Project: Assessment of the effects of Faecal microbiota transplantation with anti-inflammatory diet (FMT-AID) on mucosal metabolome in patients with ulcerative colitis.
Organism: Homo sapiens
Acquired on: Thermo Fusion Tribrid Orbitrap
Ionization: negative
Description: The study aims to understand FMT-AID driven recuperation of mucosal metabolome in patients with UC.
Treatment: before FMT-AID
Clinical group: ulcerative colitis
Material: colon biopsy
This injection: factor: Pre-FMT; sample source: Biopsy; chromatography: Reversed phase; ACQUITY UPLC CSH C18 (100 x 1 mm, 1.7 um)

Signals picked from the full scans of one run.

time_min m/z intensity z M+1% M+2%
10.83 359.1899 8.3e4 1 20 -
10.83 313.2385 4.5e4 - - -
10.83 335.1901 1.5e4 - - -
10.83 325.1205 1.5e4 - - -
10.83 311.1087 1.4e4 - - -
10.83 367.2314 1.2e4 - - -
10.83 133.0141 1.1e4 - - -
10.86 477.3434 9.5e4 - - -
10.86 333.2204 8.7e4 - - -
10.86 747.4002 3.2e4 - - -
10.86 467.3145 2.7e4 - - -
10.86 436.2541 1.9e4 - - -
10.86 440.2236 1.6e4 - - -
10.89 529.2810 9.8e4 - - -
10.89 435.2342 4.1e4 - - -
10.89 429.2173 4.0e4 - - -
10.89 632.3183 3.2e4 - - -
10.92 399.1846 6.6e4 - - -
10.92 447.1899 1.5e4 - - -
10.92 351.1866 1.3e4 - - -
10.92 167.0349 9.0e3 - - -
10.95 295.2281 6.3e4 - - -
10.95 727.4182 3.9e4 - - -
10.95 594.2817 3.2e4 - - -
10.95 478.3468 2.6e4 - - -
10.95 169.0870 8.6e3 - - -
10.98 299.2233 4.3e4 - - -
10.98 457.2268 1.5e4 - - -
10.98 834.5308 1.3e4 - - -
10.98 769.5032 1.3e4 - - -
11.01 434.2679 6.7e4 - - -
11.01 489.2860 4.8e4 1 34 -
11.01 310.9313 3.8e4 - - -
11.01 383.1899 3.5e4 - - -
11.01 821.1976 2.0e4 - - -
11.01 523.2871 1.7e4 - - -
11.01 812.5466 1.5e4 - - -
11.01 375.2306 1.4e4 - - -
11.01 804.5762 1.2e4 - - -
11.01 836.5456 1.1e4 - - -
11.01 157.0869 1.0e4 - - -
11.04 614.3467 1.0e5 1 33 -
11.04 424.2553 6.1e4 - - -
11.04 483.2727 4.9e4 - - -
11.04 490.3303 2.6e4 - - -
11.04 735.2509 2.5e4 - - -
11.04 379.2688 2.2e4 - - -
11.04 283.2645 1.5e4 - - -
11.04 319.1915 1.4e4 - - -
11.04 456.9726 1.4e4 - - -
11.04 503.2659 1.3e4 - - -
11.04 470.1976 1.3e4 - - -
11.04 306.2521 1.2e4 - - -
11.04 101.9412 1.1e4 - - -
11.04 443.2113 1.1e4 - - -
11.04 200.0928 1.0e4 - - -
11.04 186.1135 9.4e3 - - -
11.07 257.2124 5.8e4 - - -
11.07 692.6204 2.9e4 1 50 -
11.07 539.3338 2.9e4 - - -
11.07 676.3060 2.6e4 - - -
11.07 325.2385 2.3e4 - - -
11.07 325.2750 1.6e4 - - -
11.07 147.0298 1.4e4 - - -
11.07 125.0355 9.8e3 - - -
11.10 530.3021 1.2e5 1 29 33
11.10 480.3098 8.0e4 - - -
11.10 422.2679 7.5e4 1 23 -
11.10 626.2769 5.4e4 - - -
11.10 612.2614 3.4e4 - - -
11.10 557.3182 2.1e4 - - -
11.10 173.0819 1.6e4 - - -
11.10 251.0926 1.5e4 - - -
11.10 162.9823 1.3e4 - - -
11.13 590.3465 1.1e5 1 31 -
11.13 947.6118 7.5e4 - - -
11.13 468.1824 5.5e4 - - -
11.13 902.5907 4.4e4 - - -
11.13 478.3139 1.6e4 - - -
11.13 410.1765 1.6e4 - - -
11.13 457.3173 1.3e4 - - -
11.13 133.0141 1.3e4 - - -
11.16 581.2554 9.1e4 - - -
11.16 512.2996 7.7e4 1 25 -
11.16 653.4062 4.6e4 - - -
11.16 227.1290 1.1e4 - - -
11.19 513.3227 5.5e4 1 31 -
11.19 313.2750 5.1e4 - - -
11.19 429.1796 2.9e4 - - -
11.19 473.2827 2.7e4 - - -
11.19 719.5350 1.6e4 - - -
11.19 72.9929 1.1e4 - - -
11.22 447.2518 1.1e5 1 24 -
11.22 691.3988 7.3e4 - - -
11.22 509.2885 5.5e4 1 39 -
11.22 467.2778 4.6e4 1 29 -
11.22 439.2466 3.4e4 - - -
11.22 321.2436 3.4e4 - - -
11.22 453.2622 3.2e4 1 32 -
11.22 353.3062 2.7e4 - - -
